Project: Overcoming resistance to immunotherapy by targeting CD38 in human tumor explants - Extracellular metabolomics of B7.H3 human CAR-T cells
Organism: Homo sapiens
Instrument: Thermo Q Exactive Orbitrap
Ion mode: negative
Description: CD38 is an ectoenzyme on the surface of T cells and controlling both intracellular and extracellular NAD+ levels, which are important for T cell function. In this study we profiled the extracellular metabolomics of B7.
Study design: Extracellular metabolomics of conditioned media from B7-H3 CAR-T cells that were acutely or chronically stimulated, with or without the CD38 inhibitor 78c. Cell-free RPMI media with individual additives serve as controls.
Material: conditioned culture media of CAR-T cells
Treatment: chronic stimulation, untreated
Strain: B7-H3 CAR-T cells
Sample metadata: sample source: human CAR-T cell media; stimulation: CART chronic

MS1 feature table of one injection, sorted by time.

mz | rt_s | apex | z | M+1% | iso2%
135.945 | 21 | 1.5e6 | - | - | -
135.945 | 30 | 1.4e6 | - | - | -
143.915 | 30 | 2.5e5 | - | - | -
116.928 | 39 | 2.5e6 | - | - | -
135.945 | 39 | 1.5e6 | - | - | -
76.970 | 39 | 1.1e6 | - | - | -
195.905 | 39 | 9.1e5 | - | - | -
117.928 | 39 | 3.0e5 | - | - | -
106.041 | 40 | 1.1e6 | - | - | -
171.067 | 40 | 3.1e5 | - | - | -
273.882 | 42 | 2.8e5 | - | - | -
192.911 | 48 | 2.8e5 | - | - | -
116.928 | 52 | 2.4e6 | - | - | -
272.882 | 52 | 1.3e6 | - | - | -
106.041 | 58 | 9.0e5 | - | - | -
232.924 | 58 | 5.7e5 | - | - | -
135.945 | 66 | 1.7e6 | - | - | -
137.940 | 66 | 6.7e5 | - | - | -
76.970 | 67 | 1.2e6 | - | - | -
107.036 | 76 | 1.2e6 | 1 | 4 | -
132.056 | 76 | 6.6e5 | - | - | -
232.924 | 76 | 5.6e5 | - | - | -
145.052 | 76 | 5.6e5 | - | - | -
109.040 | 76 | 4.4e5 | - | - | -
121.052 | 76 | 4.0e5 | - | - | -
148.051 | 76 | 3.6e5 | - | - | -
163.062 | 76 | 3.5e5 | - | - | -
122.036 | 76 | 3.0e5 | - | - | -
157.052 | 76 | 2.8e5 | - | - | -
131.036 | 77 | 4.4e5 | 1 | 6 | -
135.945 | 81 | 1.6e6 | 1 | 4 | -
166.054 | 82 | 1.7e6 | - | - | -
287.142 | 95 | 1.5e6 | 2 | 34 | -
280.134 | 95 | 1.2e6 | - | - | -
272.620 | 96 | 5.2e5 | - | - | -
655.422 | 96 | 4.0e5 | 1 | 33 | -
286.134 | 96 | 3.0e5 | 2 | 31 | -
489.276 | 97 | 3.8e5 | 1 | 29 | -
569.243 | 97 | 3.7e5 | - | - | -
465.288 | 98 | 7.8e5 | 1 | 25 | -
457.225 | 98 | 3.4e5 | 1 | 25 | -
258.121 | 98 | 2.9e5 | - | - | -
870.588 | 98 | 2.9e5 | - | - | -
485.281 | 98 | 2.6e5 | - | - | -
274.123 | 100 | 1.9e6 | 2 | 28 | -
272.118 | 100 | 1.8e6 | - | - | -
311.294 | 100 | 5.5e5 | - | - | -
547.260 | 100 | 5.2e5 | 1 | 30 | -
280.636 | 100 | 4.8e5 | - | - | -
868.573 | 100 | 4.1e5 | 1 | 44 | -
671.143 | 100 | 3.9e5 | - | - | -
846.589 | 100 | 3.5e5 | 1 | 52 | -
280.116 | 100 | 3.4e5 | - | - | -
820.572 | 100 | 3.3e5 | 1 | 56 | -
421.226 | 100 | 3.2e5 | - | - | -
96.977 | 101 | 7.3e5 | - | - | -
258.103 | 101 | 4.1e5 | - | - | -
467.304 | 101 | 3.9e5 | - | - | -
499.148 | 101 | 3.3e5 | - | - | -
403.306 | 101 | 3.2e5 | - | - | -
393.277 | 101 | 3.1e5 | - | - | -
260.108 | 101 | 2.7e5 | - | - | -
259.111 | 102 | 2.8e6 | 2 | 30 | -
435.957 | 102 | 1.2e6 | - | - | -
266.118 | 102 | 1.0e6 | 2 | 27 | -
225.132 | 102 | 7.0e5 | - | - | -
255.221 | 102 | 5.7e5 | - | - | -
239.148 | 102 | 4.2e5 | - | - | -
395.150 | 102 | 3.4e5 | - | - | -
222.092 | 102 | 3.0e5 | - | - | -
255.250 | 102 | 3.0e5 | - | - | -
411.093 | 102 | 2.5e5 | - | - | -
485.133 | 103 | 6.7e5 | 1 | 25 | 15
269.248 | 103 | 6.7e5 | - | - | -
281.625 | 103 | 4.9e5 | - | - | -
303.232 | 103 | 3.9e5 | - | - | -
357.300 | 103 | 3.4e5 | - | - | -
325.164 | 103 | 3.2e5 | - | - | -
205.159 | 103 | 2.9e5 | - | - | -
686.422 | 103 | 2.5e5 | - | - | -
309.152 | 104 | 1.5e6 | 1 | 24 | 48
327.232 | 104 | 1.2e6 | 1 | 22 | -
374.244 | 104 | 1.1e6 | 1 | 26 | -
283.110 | 104 | 1.1e6 | 1 | 20 | -
183.011 | 104 | 7.2e5 | - | - | -
279.232 | 104 | 6.6e5 | - | - | -
388.155 | 104 | 5.9e5 | 1 | 32 | -
313.077 | 104 | 5.3e5 | - | - | -
341.179 | 104 | 4.2e5 | - | - | -
429.194 | 104 | 3.8e5 | - | - | -
345.243 | 104 | 3.6e5 | - | - | -
221.085 | 104 | 3.6e5 | - | - | -
329.248 | 104 | 3.4e5 | - | - | -
329.269 | 104 | 3.4e5 | - | - | -
339.163 | 104 | 2.9e5 | - | - | -
299.258 | 104 | 2.8e5 | - | - | -
351.160 | 104 | 2.6e5 | - | - | -
305.248 | 104 | 2.6e5 | - | - | -
283.137 | 105 | 1.5e6 | 1 | 17 | 8
253.217 | 105 | 1.3e6 | 1 | 20 | 57
323.168 | 105 | 9.1e5 | - | - | -
265.147 | 105 | 8.2e5 | - | - | -
471.117 | 105 | 5.0e5 | 1 | 37 | -
451.272 | 105 | 4.9e5 | - | - | -
393.230 | 105 | 3.4e5 | - | - | -
307.137 | 105 | 3.3e5 | - | - | -
329.186 | 105 | 3.2e5 | - | - | -
241.216 | 105 | 3.1e5 | - | - | -
370.127 | 105 | 2.6e5 | - | - | -
295.137 | 106 | 1.1e6 | 1 | 17 | 52
281.124 | 106 | 9.4e5 | - | - | -
343.227 | 106 | 7.3e5 | 1 | 27 | -
279.123 | 106 | 6.7e5 | - | - | -
280.951 | 106 | 5.4e5 | - | - | -
327.163 | 106 | 5.4e5 | - | - | -
134.894 | 106 | 4.2e5 | - | - | -
325.147 | 106 | 4.1e5 | - | - | -
385.178 | 106 | 3.0e5 | - | - | -
399.220 | 106 | 2.9e5 | - | - | -
343.285 | 106 | 2.6e5 | - | - | -
407.164 | 108 | 2.2e6 | 1 | 19 | -
413.197 | 108 | 1.8e6 | 1 | 27 | -
337.053 | 108 | 1.6e6 | 1 | 22 | -
297.243 | 108 | 9.8e5 | 1 | 21 | -
319.227 | 108 | 6.6e5 | 1 | 21 | -
317.211 | 108 | 4.5e5 | - | - | -
240.058 | 108 | 4.4e5 | - | - | -
482.174 | 108 | 4.0e5 | - | - | -
251.201 | 108 | 3.6e5 | - | - | -
295.227 | 108 | 3.4e5 | 1 | 29 | -
311.132 | 108 | 3.4e5 | - | - | -
313.147 | 108 | 3.2e5 | - | - | -
269.121 | 108 | 3.0e5 | - | - | -
216.074 | 108 | 2.7e5 | - | - | -
293.211 | 108 | 2.5e5 | - | - | -
239.059 | 109 | 2.8e6 | - | - | -
227.201 | 109 | 1.8e6 | 1 | 14 | -
223.028 | 109 | 1.5e6 | - | - | -
269.211 | 109 | 1.3e6 | 1 | 21 | -
359.222 | 109 | 9.2e5 | 1 | 26 | -
482.293 | 109 | 8.6e5 | 1 | 28 | -
293.644 | 109 | 8.4e5 | 2 | 30 | -
379.215 | 109 | 7.2e5 | 1 | 26 | -
335.222 | 109 | 7.1e5 | - | - | -
189.104 | 109 | 6.8e5 | - | - | -
225.185 | 109 | 6.8e5 | 1 | 19 | -
280.621 | 109 | 5.7e5 | - | - | -
361.238 | 109 | 5.1e5 | 1 | 24 | -
337.238 | 109 | 3.5e5 | - | - | -
130.041 | 109 | 3.2e5 | - | - | -
255.069 | 109 | 2.9e5 | - | - | -
267.195 | 109 | 2.9e5 | - | - | -
229.082 | 109 | 2.8e5 | - | - | -
230.090 | 109 | 2.5e5 | - | - | -
231.069 | 110 | 1.0e6 | 1 | 14 | -
257.175 | 110 | 6.7e5 | - | - | -
239.129 | 110 | 4.0e5 | - | - | -
377.199 | 110 | 3.9e5 | - | - | -
375.217 | 110 | 3.8e5 | - | - | -
213.185 | 110 | 3.1e5 | - | - | -
229.053 | 111 | 2.5e6 | 1 | 14 | -
216.123 | 111 | 1.4e6 | - | - | -
285.043 | 111 | 4.8e5 | - | - | -
294.652 | 111 | 3.7e5 | - | - | -
381.079 | 111 | 3.2e5 | - | - | -
311.222 | 111 | 2.6e5 | - | - | -
223.170 | 111 | 2.5e5 | - | - | -
199.170 | 112 | 2.3e6 | 1 | 15 | -
377.233 | 112 | 9.9e5 | - | - | -
271.227 | 112 | 9.1e5 | 1 | 20 | -
351.127 | 112 | 8.9e5 | - | - | -
329.169 | 112 | 8.5e5 | - | - | -
197.154 | 112 | 7.1e5 | - | - | -
243.196 | 112 | 4.8e5 | - | - | -
604.328 | 112 | 4.5e5 | - | - | -
371.014 | 112 | 4.4e5 | - | - | -
241.180 | 112 | 4.4e5 | - | - | -
265.180 | 112 | 3.6e5 | - | - | -
245.048 | 112 | 3.3e5 | - | - | -
274.047 | 112 | 3.2e5 | - | - | -
263.164 | 112 | 2.8e5 | - | - | -
328.161 | 112 | 2.8e5 | - | - | -
365.117 | 113 | 2.8e6 | 1 | 19 | -
257.048 | 113 | 2.2e6 | 1 | 16 | -
185.154 | 113 | 1.7e6 | - | - | -
135.945 | 113 | 1.5e6 | - | - | -
279.629 | 113 | 7.2e5 | - | - | -
353.048 | 113 | 4.2e5 | - | - | -
241.054 | 113 | 4.0e5 | - | - | -
175.088 | 113 | 4.0e5 | - | - | -
313.238 | 113 | 3.9e5 | - | - | -
315.253 | 113 | 3.9e5 | - | - | -
401.087 | 113 | 3.8e5 | - | - | -
283.074 | 113 | 3.8e5 | - | - | -
415.215 | 113 | 2.7e5 | - | - | -
353.233 | 115 | 9.8e5 | - | - | -
137.940 | 115 | 5.6e5 | - | - | -
507.055 | 115 | 5.3e5 | - | - | -
255.630 | 115 | 4.7e5 | - | - | -
215.165 | 115 | 4.6e5 | - | - | -
